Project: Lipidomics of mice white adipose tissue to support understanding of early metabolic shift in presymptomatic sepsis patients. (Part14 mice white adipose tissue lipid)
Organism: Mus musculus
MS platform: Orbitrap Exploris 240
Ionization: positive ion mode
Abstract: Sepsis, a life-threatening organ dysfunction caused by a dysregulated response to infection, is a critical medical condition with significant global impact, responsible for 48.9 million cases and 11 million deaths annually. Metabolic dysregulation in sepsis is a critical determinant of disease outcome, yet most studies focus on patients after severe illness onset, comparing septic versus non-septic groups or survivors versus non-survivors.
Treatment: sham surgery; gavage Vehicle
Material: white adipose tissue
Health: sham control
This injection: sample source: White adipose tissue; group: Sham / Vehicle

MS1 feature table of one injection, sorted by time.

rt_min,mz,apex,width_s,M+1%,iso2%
13.52,1136.640,3.5e5,4,-,-
13.52,816.897,2.9e5,4,-,-
13.52,580.567,2.8e5,3,-,-
13.52,1155.182,2.5e5,3,-,-
13.52,1159.657,2.2e5,3,-,-
13.53,969.724,4.0e5,4,-,-
13.53,803.249,3.9e5,3,69,-
13.53,704.558,2.9e5,3,-,-
13.53,753.563,2.9e5,3,-,-
13.54,862.287,1.3e6,3,80,71
13.54,1284.275,4.4e5,6,110,-
13.54,1002.287,3.0e5,6,-,-
13.54,569.434,2.7e5,5,-,-
13.56,817.193,1.7e6,4,79,74
13.56,548.504,1.3e6,6,-,-
13.56,945.200,9.1e5,3,95,97
13.56,930.223,5.1e5,3,-,-
13.56,1447.159,4.5e5,4,100,81
13.56,824.652,3.4e5,4,-,-
13.56,1296.344,2.9e5,5,-,-
13.56,950.285,2.4e5,3,-,-
13.56,1345.239,2.3e5,9,89,68
13.56,1446.159,2.2e5,5,-,-
13.57,980.333,2.0e6,3,86,77
13.57,645.486,1.8e6,4,-,-
13.57,708.613,7.5e5,3,-,-
13.57,929.224,5.1e5,3,-,-
13.57,1444.258,3.8e5,3,-,-
13.57,1341.334,3.0e5,5,107,-
13.57,667.606,2.6e5,3,-,-
13.58,891.233,8.6e5,3,-,-
13.58,686.572,8.4e5,3,-,-
13.58,694.598,5.4e5,3,-,-
13.58,658.512,4.7e5,4,-,-
13.58,1386.193,4.3e5,3,136,-
13.58,1287.273,3.8e5,7,-,-
13.58,224.128,3.7e5,16,-,-
13.58,372.102,2.5e5,7,-,-
13.59,1008.358,2.6e6,3,96,76
13.59,1015.264,2.4e6,3,-,-
13.59,1007.344,1.4e6,3,-,-
13.59,990.240,1.2e6,3,-,-
13.59,1162.281,1.1e6,2,-,-
13.59,1058.255,1.0e6,6,98,104
13.59,951.291,6.7e5,3,-,-
13.59,684.203,4.0e5,15,-,-
13.59,680.582,4.0e5,4,-,-
13.59,1222.249,3.8e5,5,-,-
13.60,730.575,2.5e6,6,45,-
13.60,889.232,1.1e6,6,-,-
13.62,671.501,2.3e6,4,-,-
13.62,429.089,1.4e6,4,-,-
13.62,1160.342,1.3e6,3,-,-
13.62,286.577,9.6e5,3,-,-
13.62,300.062,7.8e5,3,-,-
13.63,359.028,3.2e6,5,-,-
13.63,299.062,2.9e6,4,-,-
13.63,355.070,2.8e6,5,35,-
13.63,688.587,2.2e6,4,44,-
13.63,1150.156,2.1e6,3,-,-
13.63,1148.109,2.0e6,3,-,-
13.63,268.978,2.0e6,5,-,-
13.63,1173.338,2.0e6,4,-,-
13.63,371.101,1.5e6,5,-,-
13.63,1370.366,1.4e6,3,113,-
13.63,360.028,1.3e6,3,-,-
13.63,287.086,1.2e6,3,-,-
13.63,709.515,1.2e6,24,-,-
13.63,286.586,1.2e6,3,-,-
13.63,286.836,1.2e6,3,60,-
13.63,445.120,1.1e6,5,-,-
13.63,238.099,1.0e6,155,-,-
13.63,227.450,1.0e6,5,-,-
13.63,225.043,7.9e5,6,-,-
13.63,281.051,7.6e5,4,-,-
13.64,1149.495,3.1e6,5,-,-
13.64,780.591,2.6e6,5,49,-
13.64,1112.290,2.4e6,4,108,-
13.64,285.010,1.8e6,3,-,-
13.64,851.640,1.7e6,3,-,-
13.64,673.481,1.1e6,6,-,-
13.65,1253.282,1.7e6,15,74,-
13.65,657.507,1.7e6,4,-,-
13.65,708.612,1.4e6,3,-,-
13.65,825.623,9.8e5,3,-,-
13.66,790.631,2.0e6,4,34,-
13.66,817.193,1.0e6,3,-,-
13.66,819.192,8.2e5,3,-,-
13.66,877.638,6.4e5,4,-,-
13.67,814.284,2.5e6,3,-,-
13.67,815.286,2.2e6,3,75,46
13.67,693.566,1.8e6,3,48,-
13.67,1298.343,1.0e6,10,-,-
13.67,999.289,6.5e5,10,72,-
13.67,1117.228,4.3e5,3,-,-
13.67,1174.285,3.6e5,6,-,-
13.69,816.647,2.1e6,8,58,17
13.69,1164.282,1.3e6,3,55,49
13.69,1175.977,9.6e5,3,60,-
13.69,1162.280,9.6e5,3,-,-
13.69,1118.225,9.0e5,7,108,-
13.69,659.483,8.8e5,3,47,-
13.69,1252.030,8.3e5,3,-,-
13.69,688.610,8.1e5,3,-,-
13.69,1178.288,8.0e5,4,48,-
13.69,721.454,5.3e5,3,-,-
13.69,819.695,3.1e5,5,-,-
13.69,468.389,3.1e5,7,-,-
13.69,288.922,2.4e5,3,-,-
13.70,734.629,2.9e6,5,48,14
13.70,1132.273,2.5e6,4,96,-
13.70,720.614,2.2e6,4,53,-
13.70,699.496,2.0e6,4,49,-
13.70,708.511,1.9e6,9,-,-
13.70,684.239,1.6e6,4,-,-
13.70,707.601,1.5e6,4,-,-
13.70,569.514,1.4e6,3,40,-
13.70,628.588,1.3e6,3,42,-
13.70,685.240,1.3e6,3,-,-
13.70,686.238,9.9e5,3,39,-
13.70,653.467,7.7e5,3,-,-
13.70,629.552,5.0e5,3,-,-
13.70,646.576,4.8e5,3,-,-
13.70,549.507,2.6e5,6,-,-
13.71,682.487,5.7e5,10,-,-
13.71,1211.276,4.0e5,7,-,-
13.71,684.203,3.7e5,7,-,-
13.71,1062.253,2.7e5,3,-,-
13.72,1386.193,2.8e6,6,130,-
13.72,1442.256,2.3e6,5,131,-
13.72,1416.223,4.9e5,4,-,-
13.72,1415.222,3.4e5,3,-,-
13.72,1430.232,2.9e5,3,-,-
13.72,776.233,2.8e5,3,-,-
13.73,826.676,5.7e5,3,-,-
13.73,1269.248,5.1e5,5,-,-
13.73,1268.251,3.8e5,3,-,-
13.73,714.601,3.7e5,5,-,-
13.73,1116.342,3.0e5,3,-,-
13.73,496.421,2.7e5,10,-,-
13.73,1354.405,2.7e5,3,-,-
13.73,634.541,2.3e5,5,-,-
13.74,664.458,2.5e6,19,27,-
13.74,668.615,2.5e6,6,55,-
13.74,1228.008,1.6e6,3,76,53
13.74,800.661,1.5e6,3,49,-
13.74,756.591,1.0e6,4,-,-
13.74,613.585,7.9e5,3,-,-
13.74,642.595,7.5e5,4,-,-
13.74,842.663,6.6e5,8,55,-
13.74,782.605,4.9e5,4,-,-
13.74,675.470,4.7e5,5,-,-
13.74,1275.005,4.4e5,3,-,-
13.74,1401.302,2.9e5,3,-,-
13.74,361.366,2.7e5,5,-,-
13.75,1207.078,2.4e6,3,98,39
13.75,685.499,2.0e6,4,44,-
13.75,679.482,1.9e6,4,-,-
13.75,681.484,1.8e6,26,-,-
13.75,1120.223,1.1e6,3,52,-
13.75,1284.273,8.9e5,10,-,-
13.75,757.595,8.6e5,3,-,-
13.75,747.469,8.5e5,3,40,-
13.75,694.447,5.4e5,3,-,-
13.75,963.317,5.2e5,3,-,-
13.75,656.563,4.9e5,3,-,-
13.75,566.570,4.7e5,4,-,-
13.75,663.505,4.6e5,7,-,-
13.75,655.571,4.2e5,5,-,-
13.75,702.488,4.1e5,3,-,-
13.75,1344.239,3.7e5,6,124,-
13.75,1175.285,3.7e5,6,-,-
13.75,1042.225,3.2e5,8,-,-
13.75,1386.287,3.0e5,5,-,-
13.75,388.254,2.9e5,14,-,-
13.75,514.394,2.6e5,5,-,-
13.75,432.280,2.2e5,3,-,-
13.76,683.500,1.4e6,3,-,-
13.76,950.322,1.3e6,3,86,-
13.76,1262.049,1.0e6,3,79,-
13.76,964.330,9.9e5,4,90,-
13.76,978.355,9.6e5,3,82,-
13.76,1286.271,9.1e5,26,94,48
13.76,1208.284,6.3e5,9,-,-
13.76,1340.188,5.9e5,3,55,-
13.76,828.672,3.9e5,5,-,-
13.77,725.511,2.1e6,4,49,16
13.77,817.683,9.1e5,3,66,-
13.77,1209.279,8.8e5,3,76,-
13.77,341.305,5.0e5,4,-,-
13.77,1234.096,4.7e5,3,-,-
13.77,512.416,4.1e5,16,-,-
13.77,339.276,3.4e5,3,-,-
13.77,1206.297,3.2e5,6,-,-
13.77,1026.281,3.2e5,3,-,-
13.77,665.494,3.1e5,5,-,-
13.77,704.211,2.9e5,12,-,-
13.77,1193.239,2.8e5,7,-,-
13.77,1128.371,2.3e5,6,-,-
13.78,908.277,8.3e5,6,92,72
